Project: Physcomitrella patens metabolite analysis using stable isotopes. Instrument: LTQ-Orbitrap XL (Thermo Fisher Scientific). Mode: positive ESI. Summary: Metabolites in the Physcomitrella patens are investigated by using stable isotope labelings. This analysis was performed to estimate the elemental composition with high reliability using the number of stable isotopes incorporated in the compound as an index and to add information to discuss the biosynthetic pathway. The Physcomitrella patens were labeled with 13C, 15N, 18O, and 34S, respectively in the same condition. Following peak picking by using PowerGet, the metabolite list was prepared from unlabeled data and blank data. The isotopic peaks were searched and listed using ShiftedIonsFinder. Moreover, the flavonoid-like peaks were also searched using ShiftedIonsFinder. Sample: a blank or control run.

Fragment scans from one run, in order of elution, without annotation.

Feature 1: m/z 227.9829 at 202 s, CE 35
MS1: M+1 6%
187.033|1.00 210.097|0.03

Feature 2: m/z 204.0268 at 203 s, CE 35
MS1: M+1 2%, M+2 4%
163.025|1.00 181.026|0.27 158.004|0.02 187.059|0.02 186.011|0.02 160.052|0.02

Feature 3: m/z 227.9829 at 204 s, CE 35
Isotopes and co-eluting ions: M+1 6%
186.936|1.00 211.150|0.02 210.064|0.02

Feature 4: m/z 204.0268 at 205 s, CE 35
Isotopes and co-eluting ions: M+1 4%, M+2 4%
163.048|1.00 180.933|0.23 157.981|0.03 187.120|0.02

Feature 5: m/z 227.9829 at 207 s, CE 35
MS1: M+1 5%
187.016|1.00 210.010|0.03 204.949|0.02

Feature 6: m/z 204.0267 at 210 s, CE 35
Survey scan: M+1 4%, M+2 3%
162.998|1.00 180.912|0.25 187.034|0.03 186.026|0.03 158.018|0.02

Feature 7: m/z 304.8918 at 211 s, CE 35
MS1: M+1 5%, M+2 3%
263.910|1.00 258.902|0.61 276.857|0.16 281.737|0.15 286.841|0.05 262.977|0.04

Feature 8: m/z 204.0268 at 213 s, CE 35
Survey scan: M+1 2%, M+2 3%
163.033|1.00 181.067|0.27 157.883|0.03 187.083|0.03

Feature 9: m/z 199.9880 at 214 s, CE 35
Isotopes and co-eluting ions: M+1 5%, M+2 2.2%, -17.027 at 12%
159.032|1.00 158.023|0.18 160.003|0.14 155.022|0.07 74.095|0.04 181.067|0.03 183.087|0.03 176.895|0.02

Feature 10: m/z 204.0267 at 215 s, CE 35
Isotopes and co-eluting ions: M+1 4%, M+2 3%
163.014|1.00 181.066|0.28 187.046|0.03 158.062|0.03 159.979|0.02

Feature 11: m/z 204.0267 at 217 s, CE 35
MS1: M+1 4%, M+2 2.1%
163.070|1.00 181.021|0.29 157.991|0.03 186.985|0.02

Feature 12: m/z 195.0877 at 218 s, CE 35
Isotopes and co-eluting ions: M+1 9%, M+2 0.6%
155.055|1.00 139.091|0.91 138.032|0.30 178.121|0.19 152.153|0.07 172.936|0.05 179.049|0.05 167.912|0.02 133.139|0.02

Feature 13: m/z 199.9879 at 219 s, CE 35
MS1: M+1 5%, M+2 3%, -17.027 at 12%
159.016|1.00 158.145|0.24 159.963|0.14 155.052|0.06 74.093|0.06 183.018|0.03 181.038|0.03 176.821|0.02

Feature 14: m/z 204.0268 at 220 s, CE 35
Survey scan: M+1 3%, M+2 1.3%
163.053|1.00 180.937|0.26 158.015|0.02 187.195|0.02 186.062|0.02

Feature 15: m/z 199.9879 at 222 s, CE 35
159.029|1.00 158.151|0.20 160.017|0.14 155.057|0.06 74.081|0.04 183.013|0.03 176.905|0.03 181.115|0.03 100.102|0.02

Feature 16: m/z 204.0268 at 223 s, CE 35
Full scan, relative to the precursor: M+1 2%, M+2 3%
163.055|1.00 180.941|0.30 186.975|0.03 157.915|0.02 185.987|0.02

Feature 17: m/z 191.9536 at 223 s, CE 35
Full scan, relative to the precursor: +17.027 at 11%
176.973|1.00

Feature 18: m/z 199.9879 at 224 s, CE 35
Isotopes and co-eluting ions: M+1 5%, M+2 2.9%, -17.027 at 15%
158.992|1.00 158.155|0.23 160.049|0.12 154.979|0.07 181.114|0.03 183.021|0.03 176.866|0.02 100.118|0.02

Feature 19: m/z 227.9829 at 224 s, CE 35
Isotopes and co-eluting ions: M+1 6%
186.962|1.00 211.179|0.02 210.100|0.02

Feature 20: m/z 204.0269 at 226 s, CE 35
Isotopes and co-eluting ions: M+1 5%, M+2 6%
163.017|1.00 180.979|0.26 158.012|0.03 187.119|0.03

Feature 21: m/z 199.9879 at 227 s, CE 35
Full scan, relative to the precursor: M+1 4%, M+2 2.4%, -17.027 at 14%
159.011|1.00 157.990|0.18 159.951|0.11 154.976|0.06 74.099|0.06 181.067|0.03 176.803|0.02 182.959|0.02

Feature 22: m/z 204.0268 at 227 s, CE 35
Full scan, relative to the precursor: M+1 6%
163.051|1.00 180.900|0.29 158.045|0.03 186.041|0.02 187.084|0.02

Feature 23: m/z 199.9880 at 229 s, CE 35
158.992|1.00 158.141|0.20 159.973|0.12 155.139|0.08 183.073|0.03 176.790|0.02 181.136|0.02 100.100|0.02

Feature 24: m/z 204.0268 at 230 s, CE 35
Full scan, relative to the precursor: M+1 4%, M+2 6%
162.981|1.00 180.990|0.26 187.060|0.03 176.225|0.02 159.991|0.02

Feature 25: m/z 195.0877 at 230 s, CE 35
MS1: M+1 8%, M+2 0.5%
154.960|1.00 139.090|0.92 138.081|0.35 178.128|0.22 172.975|0.07 151.949|0.05 179.153|0.05 150.981|0.02 89.102|0.02

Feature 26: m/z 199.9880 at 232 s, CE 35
159.014|1.00 159.969|0.12 155.068|0.05 176.834|0.03 183.062|0.03 181.079|0.02

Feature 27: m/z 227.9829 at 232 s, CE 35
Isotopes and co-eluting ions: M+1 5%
187.020|1.00 210.086|0.03 211.151|0.03

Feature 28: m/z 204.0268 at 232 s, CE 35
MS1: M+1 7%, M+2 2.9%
163.029|1.00 180.942|0.30 187.005|0.03 158.034|0.02 186.000|0.02

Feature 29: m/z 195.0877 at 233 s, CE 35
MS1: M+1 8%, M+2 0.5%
155.064|1.00 139.109|0.83 178.138|0.26 138.053|0.23 152.110|0.05 179.194|0.04 172.925|0.03 154.076|0.03

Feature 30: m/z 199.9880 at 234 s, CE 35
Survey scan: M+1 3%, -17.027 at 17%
159.023|1.00 158.155|0.19 160.038|0.12 155.015|0.09 74.101|0.05 183.012|0.04 181.041|0.03 176.962|0.03

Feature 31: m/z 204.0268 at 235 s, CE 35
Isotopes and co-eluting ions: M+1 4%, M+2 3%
163.005|1.00 180.953|0.28 187.088|0.03 158.005|0.03 186.029|0.02

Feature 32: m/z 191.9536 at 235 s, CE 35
176.964|1.00

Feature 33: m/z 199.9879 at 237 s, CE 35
159.021|1.00 158.178|0.21 159.949|0.13 155.024|0.07 74.073|0.06 183.050|0.04 176.785|0.03 181.118|0.03

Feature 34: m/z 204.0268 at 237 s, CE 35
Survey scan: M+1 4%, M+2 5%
163.024|1.00 180.937|0.29 158.038|0.02 187.090|0.02

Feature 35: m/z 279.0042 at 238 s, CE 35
237.920|1.00 205.020|0.98 260.935|0.30 149.136|0.30 235.044|0.15 263.078|0.11 167.059|0.11 193.080|0.10 207.032|0.09 201.097|0.09 264.079|0.07 234.116|0.05 221.165|0.05 253.066|0.05 233.063|0.03 202.995|0.03 252.041|0.03

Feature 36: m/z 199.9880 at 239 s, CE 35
159.013|1.00 158.208|0.24 159.950|0.15 74.098|0.06 155.097|0.05 176.858|0.03 181.031|0.03 183.003|0.02

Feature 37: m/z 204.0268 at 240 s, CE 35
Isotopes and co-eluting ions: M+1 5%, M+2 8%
163.055|1.00 180.926|0.25 187.017|0.04 160.051|0.02

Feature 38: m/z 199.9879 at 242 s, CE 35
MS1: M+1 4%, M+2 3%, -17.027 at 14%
159.027|1.00 158.118|0.21 159.969|0.21 155.083|0.07 176.805|0.04 182.983|0.04 181.148|0.03 100.075|0.02

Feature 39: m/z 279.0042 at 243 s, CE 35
237.829|1.00 204.973|0.90 149.085|0.30 260.898|0.25 234.965|0.17 201.148|0.12 167.136|0.12 263.160|0.10 193.094|0.09 220.976|0.05 252.980|0.05 264.184|0.05 243.274|0.04 232.955|0.03

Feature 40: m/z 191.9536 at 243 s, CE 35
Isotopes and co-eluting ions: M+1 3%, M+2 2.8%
176.930|1.00
